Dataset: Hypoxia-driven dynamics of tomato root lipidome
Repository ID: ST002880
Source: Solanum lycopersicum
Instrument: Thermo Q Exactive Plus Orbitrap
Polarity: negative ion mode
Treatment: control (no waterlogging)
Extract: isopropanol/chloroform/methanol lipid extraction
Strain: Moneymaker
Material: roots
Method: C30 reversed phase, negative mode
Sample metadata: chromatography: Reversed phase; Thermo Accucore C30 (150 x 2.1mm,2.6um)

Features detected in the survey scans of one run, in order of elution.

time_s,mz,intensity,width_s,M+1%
197,183.8970,8.1e4,57,-
199,572.3840,2.4e5,29,-
199,197.8072,2.2e5,19,-
199,195.8101,1.8e5,16,-
199,116.0340,1.4e5,57,-
199,321.8141,1.2e5,13,-
199,112.9977,1.1e5,49,-
199,112.9881,1.1e5,72,-
199,130.0497,1.0e5,11,-
199,116.9313,8.7e4,48,-
199,513.3681,7.3e4,11,-
199,168.8352,6.6e4,18,-
199,233.1027,6.4e4,16,-
199,563.3611,5.1e4,13,-
201,497.2886,1.1e5,25,-
201,183.9335,5.7e4,86,-
201,159.0403,5.7e4,25,-
202,241.9134,8.1e4,84,-
202,116.9685,7.3e4,65,-
204,115.9598,1.7e5,32,-
204,226.9781,1.4e5,51,-
204,473.2825,7.4e4,13,-
204,158.9812,6.2e4,26,-
205,115.9155,1.8e5,51,-
205,144.9799,9.4e4,21,-
209,219.2811,2.3e5,8,17
209,425.2579,1.8e5,10,22
209,478.2937,1.2e5,26,-
209,339.2330,1.1e5,24,-
209,257.2122,1.0e5,33,-
209,127.0387,8.9e4,6,-
209,633.2677,8.6e4,8,-
210,342.8550,3.5e5,425,-
210,417.8758,3.1e5,129,-
210,219.1843,1.9e5,22,-
210,340.8596,1.5e5,351,-
210,634.2674,1.3e5,13,46
210,719.4334,5.9e4,19,-
210,158.9673,5.5e4,25,-
212,219.1565,8.0e4,17,-
212,116.9313,7.6e4,107,-
212,297.2435,5.5e4,60,-
213,295.2278,1.1e5,26,-
213,779.4069,6.2e4,16,-
213,225.8969,6.0e4,48,-
213,219.2059,5.7e4,13,-
215,557.3587,3.5e5,17,30
215,524.2993,2.8e5,14,28
215,821.4181,2.5e5,22,47
215,219.2781,2.5e5,14,-
215,293.8698,1.7e5,110,-
215,179.8914,1.4e5,75,-
215,469.2837,1.4e5,14,-
215,195.8101,1.1e5,22,-
217,341.8573,3.2e5,159,-
217,219.1606,1.7e5,17,-
217,132.8990,1.1e5,89,-
217,409.2359,8.5e4,21,-
217,713.3966,7.2e4,19,59
217,295.8668,6.8e4,38,-
217,504.3097,5.6e4,8,-
218,148.9379,1.5e5,248,-
218,537.3276,1.1e5,9,-
218,307.9042,6.1e4,21,-
220,219.0675,2.1e5,19,27
220,718.4306,1.6e5,17,-
220,320.0783,1.0e5,6,-
220,199.8042,7.6e4,14,-
221,219.2820,2.0e5,13,-
221,580.3620,6.6e4,30,-
221,322.7976,5.5e4,56,-
223,197.8072,1.2e5,21,-
223,207.8361,1.1e5,16,-
223,321.8142,1.1e5,22,-
223,319.8172,1.1e5,19,-
223,205.8391,9.9e4,16,-
223,112.9881,6.4e4,21,-
223,135.9013,6.0e4,38,-
228,101.9400,2.2e5,284,-
228,144.9163,1.0e5,40,-
229,434.3123,7.5e4,27,-
232,137.0232,3.9e5,6,-
232,467.2973,2.9e5,30,16
232,115.8782,1.3e5,13,-
232,174.0844,6.1e4,11,-
237,188.1001,1.2e5,11,-
239,244.8485,1.8e5,104,-
239,127.0388,1.1e5,36,-
239,319.8171,9.2e4,11,-
239,217.8650,6.3e4,30,-
239,215.8681,6.2e4,11,-
240,194.0351,1.2e5,533,-
240,116.9238,1.1e5,64,-
240,144.9790,9.3e4,19,-
242,115.9153,1.8e5,43,-
242,213.9181,1.3e5,118,-
245,193.0343,5.7e4,21,-
247,115.9159,1.5e5,16,-
247,470.3850,5.9e4,16,-
248,201.8584,3.4e5,359,-
248,256.9063,3.0e5,390,-
248,115.8792,1.6e5,24,-
248,335.9122,8.3e4,72,-
248,112.9976,7.3e4,14,-
248,112.9884,7.3e4,18,-
248,158.9813,6.0e4,18,-
248,132.8722,5.3e4,68,-
250,100.9245,4.9e5,21,-
250,130.9277,3.7e5,24,-
250,116.8865,7.2e4,25,-
250,132.9274,5.2e4,69,-
252,835.4338,1.9e5,18,36
252,144.9283,1.1e5,18,-
252,193.9317,7.5e4,6,-
252,793.4232,5.4e4,19,-
256,193.9306,8.5e4,65,-
256,234.8195,8.0e4,8,-
258,197.8073,2.5e5,8,-
258,135.8936,2.4e5,84,-
258,195.8101,2.0e5,8,-
258,207.8362,1.4e5,8,-
258,321.8142,1.3e5,6,-
258,199.8044,1.3e5,10,-
258,319.8171,1.2e5,6,-
258,205.8391,1.1e5,8,-
258,377.1427,9.3e4,21,29
258,137.8906,9.0e4,76,-
258,150.8884,5.5e4,46,-
259,112.9800,7.0e4,21,-
261,422.1404,1.5e5,21,27
263,271.2280,4.5e5,27,19
263,112.9880,7.1e4,21,-
266,304.8985,2.0e5,198,-
266,115.9588,1.1e5,8,-
266,144.9161,1.1e5,22,-
266,143.9357,6.0e4,41,-
268,115.9152,1.5e5,36,-
268,228.8534,9.5e4,55,-
268,158.9676,6.0e4,41,-
268,289.8465,5.1e4,17,-
269,200.8511,2.4e5,200,-
272,115.9598,1.6e5,11,-
272,144.9790,9.3e4,33,-
272,116.9683,7.3e4,33,-
274,144.9282,9.9e4,27,-
275,112.9977,7.8e4,25,-
275,112.9880,7.1e4,34,-
275,158.9810,5.3e4,34,-
275,415.8813,5.3e4,50,-
277,737.3967,3.6e5,16,43
277,147.9200,3.2e5,78,-
277,198.8637,1.6e5,417,-
277,471.3803,1.1e5,16,34
277,116.9691,5.9e4,8,-
278,372.1245,2.1e5,22,22
278,327.1270,1.9e5,20,-
278,115.8787,1.6e5,19,-
278,115.9607,1.1e5,6,-
278,144.8653,9.6e4,44,-
278,116.8860,7.5e4,61,-
278,112.9800,6.6e4,11,-
278,158.9677,6.2e4,47,-
280,145.0495,3.7e5,227,-
286,144.9164,9.9e4,25,-
289,418.8762,1.3e5,110,-
289,112.9800,5.6e4,14,-
293,116.9237,8.9e4,20,-
293,144.8671,6.5e4,11,-
293,849.4481,5.9e4,15,47
293,116.8871,5.7e4,14,-
293,112.9462,5.2e4,11,-
294,568.3620,1.6e5,19,28
297,371.8858,7.0e4,56,-
299,127.0388,1.1e5,53,-
299,694.4306,6.1e4,28,61
303,257.9085,2.4e5,195,-
303,144.9279,1.0e5,20,-
303,112.9882,6.8e4,25,-
305,193.9307,7.6e4,56,-
307,116.9237,9.6e4,8,-
308,480.3097,1.6e5,17,31
308,285.2436,7.6e4,17,-
311,144.9286,1.0e5,9,-
311,158.9811,5.5e4,20,-
313,115.8799,1.3e5,13,-
313,127.0388,9.5e4,68,-
313,112.9976,6.1e4,9,-
313,132.9273,5.2e4,17,-
314,100.9245,5.3e5,58,-
314,112.9880,1.2e5,25,-
314,158.9665,8.8e4,38,-
314,112.9798,7.8e4,8,-
316,113.0230,1.9e5,17,-
316,115.9594,1.7e5,17,13
316,115.9153,1.6e5,64,-
316,115.9135,7.9e4,31,-
316,606.3777,6.4e4,19,-
317,115.9155,1.9e5,56,-
317,116.9237,1.3e5,16,-
317,158.9807,1.1e5,24,-
317,159.0389,1.0e5,19,-
317,144.9162,9.1e4,11,-
319,115.9405,8.5e4,20,-
321,113.9875,3.8e5,33,-
322,779.4072,4.3e5,9,40
322,115.8783,1.6e5,19,12
322,112.9804,1.3e5,16,-
322,112.9801,1.1e5,14,-
322,102.9364,6.0e4,35,-
322,893.3841,5.2e4,8,66
324,112.9977,5.6e4,13,-
324,408.1609,5.4e4,11,-
327,148.9177,2.3e5,104,-
328,226.9781,2.9e5,41,-
328,158.9088,1.4e5,13,-
328,112.9448,1.3e5,25,-
328,428.1872,7.7e4,22,-
328,132.9274,5.9e4,90,-
328,489.7880,5.6e4,104,-
330,349.2419,2.1e5,10,23
330,375.2752,1.4e5,14,32
330,437.2059,5.6e4,21,-
332,259.9006,5.1e5,469,-
332,265.1444,3.5e5,11,26
332,115.8795,1.5e5,11,-
332,260.8989,1.4e5,308,-
332,343.8523,1.3e5,72,-
332,112.9460,1.1e5,11,-
332,383.2593,9.8e4,21,28
332,429.1945,9.1e4,22,45
332,144.9586,8.6e4,30,-
332,496.9731,8.5e4,16,-
332,498.9703,6.4e4,29,-
333,130.9277,4.2e5,65,-
333,339.2329,3.7e5,19,27
333,279.2330,2.5e5,16,27
333,158.9689,1.5e5,22,-
333,159.0404,1.2e5,17,-
333,325.2385,9.9e4,16,-
333,100.9446,5.5e4,70,-
333,482.9572,5.5e4,19,-
335,116.9237,1.1e5,57,-
335,462.2542,5.6e4,19,-
335,538.1331,5.4e4,19,-
335,612.9474,5.2e4,40,-
336,113.0229,1.8e5,9,-
336,112.9977,8.8e4,14,-
336,248.9602,7.1e4,8,-
338,490.7859,8.1e4,205,-
341,115.9155,1.6e5,27,-
341,115.8783,1.5e5,13,-
343,386.1404,1.3e5,11,29
343,341.1425,1.1e5,21,-
344,491.7838,6.4e4,81,-
346,115.9600,1.6e5,39,-
346,158.9814,1.2e5,20,-
346,144.9282,1.1e5,18,-
346,144.9791,9.2e4,39,-
346,116.9312,8.8e4,9,-
347,408.3350,8.6e4,24,-
347,615.3147,7.5e4,6,-
349,661.3050,6.3e4,8,-
349,341.2696,5.8e4,9,-
351,144.8658,8.1e4,48,-
354,335.9122,7.4e4,47,-
355,210.9159,1.3e5,73,-
355,287.9036,6.3e4,62,-
358,257.9085,2.0e5,49,-
358,299.2592,6.3e4,32,-
358,457.3173,5.4e4,12,-
359,115.8783,1.3e5,10,-
359,418.8761,1.1e5,57,-
361,116.8856,6.6e4,18,-
361,694.4458,5.4e4,16,-
364,115.8797,1.3e5,11,-
364,197.8558,8.9e4,54,-
364,119.9307,5.4e4,24,-
364,163.9209,5.1e4,45,-
365,112.9977,9.7e4,20,-
367,115.9152,1.5e5,52,-
367,665.3577,1.4e5,10,29
369,100.9287,5.2e4,144,-
370,130.9277,3.7e5,19,-
370,144.9788,9.4e4,24,-
370,228.8534,8.0e4,63,-
372,301.9040,8.5e4,50,-
373,100.9245,4.6e5,17,-
373,244.8485,1.5e5,50,-
373,293.8698,1.2e5,49,-
373,127.0388,9.6e4,21,-
373,112.9800,7.2e4,22,-
375,112.9977,6.6e4,10,-
375,159.9381,6.5e4,65,-
375,158.9675,6.2e4,37,-
375,176.9123,5.8e4,29,-
380,471.3327,9.6e4,28,29
380,112.9976,5.7e4,9,-
381,115.8780,1.3e5,19,-
381,213.9180,1.0e5,47,-
381,193.9307,7.5e4,92,-
381,158.9083,5.3e4,11,-
384,417.8758,2.9e5,98,-
384,163.8963,1.0e5,43,-
384,116.9313,7.0e4,44,-
384,305.8969,5.8e4,60,-
386,144.9796,8.3e4,32,-
387,112.9800,6.5e4,10,-
387,371.8857,6.4e4,46,-
387,405.2682,5.5e4,15,-
388,299.2592,9.4e4,12,-
388,144.8656,8.9e4,26,-
390,115.8792,1.5e5,24,-
392,116.9235,9.3e4,23,-
392,116.9690,6.0e4,17,-
392,211.0793,5.4e4,18,-
396,115.8780,1.1e5,13,16
398,147.9200,3.0e5,267,-
399,112.9800,1.4e5,14,-
399,112.9450,1.4e5,30,-
399,158.9090,1.1e5,26,-
399,112.9878,1.1e5,35,-
399,597.1891,9.0e4,18,-
399,437.2058,8.4e4,19,-
399,546.9467,5.4e4,18,-
401,158.9673,1.4e5,21,-
401,402.1606,5.3e4,18,-
403,643.1784,5.5e4,17,-
406,501.3140,1.3e5,18,-
406,679.3732,6.9e4,10,40
407,485.3484,3.6e5,23,30
407,158.9682,1.5e5,24,-
407,159.0404,1.2e5,16,-
407,398.1613,9.3e4,16,-
407,371.1531,8.2e4,8,-
407,294.9503,5.3e4,21,-
409,339.2329,5.4e5,18,24
409,255.2329,2.8e5,10,13
409,160.9782,2.5e5,21,-
409,514.1331,2.2e5,18,30
409,248.9603,1.6e5,16,-
409,301.2385,1.4e5,18,25
409,159.0382,1.2e5,11,-
409,127.0388,1.0e5,51,-
409,383.2593,9.3e4,19,34
409,384.1611,8.8e4,19,-
409,353.1636,8.2e4,18,-
409,280.8983,6.3e4,19,-
409,610.3908,5.2e4,13,-
411,112.9803,1.3e5,35,-
415,115.9153,1.6e5,25,-
419,100.9245,4.7e5,32,-
419,115.8788,1.4e5,13,-
419,116.8861,7.1e4,40,-
420,148.9177,2.2e5,267,-
420,132.9274,5.1e4,57,-
422,115.9153,1.4e5,19,-
422,112.9810,1.0e5,11,-
423,115.9594,1.5e5,33,-
423,116.9677,7.4e4,36,-
425,540.1490,5.7e4,14,40
426,426.1717,4.8e5,17,27
426,381.1739,3.9e5,16,21
426,281.2487,8.4e4,16,-
426,202.8567,7.9e4,65,-
429,130.9277,3.5e5,48,-
429,158.9814,8.9e4,19,-
429,116.8862,7.0e4,17,-
429,327.2542,5.7e4,25,-
433,244.8485,9.6e4,36,-
433,116.9313,7.0e4,51,-
433,144.9270,5.7e4,13,-
433,201.8488,5.4e4,19,-
434,144.9281,9.1e4,27,-
436,193.0376,9.4e4,66,-
436,158.8921,6.6e4,27,-
436,242.9056,5.7e4,70,-
437,670.4451,5.6e4,8,-
439,703.5050,7.4e4,19,-
441,856.5347,5.8e4,22,66
442,508.3407,2.3e5,13,29
442,257.9085,1.7e5,30,-
442,144.9783,8.7e4,36,-
442,214.9088,8.7e4,32,-
444,173.9253,2.6e5,118,-
444,115.9606,1.3e5,25,-
444,116.9689,6.4e4,36,-
444,112.9977,5.9e4,47,-
445,116.9237,1.0e5,65,-
447,115.9152,1.6e5,30,-
447,627.4115,6.7e4,25,-
448,112.9800,1.3e5,27,-
448,414.1716,1.1e5,16,40
448,331.8287,7.5e4,27,-
450,115.8794,1.5e5,22,-
450,112.9455,1.4e5,13,-
450,369.1738,1.0e5,17,-
450,158.9100,9.8e4,16,-
450,525.3798,9.3e4,21,-
450,144.8663,8.7e4,18,-
450,437.2056,5.6e4,14,-
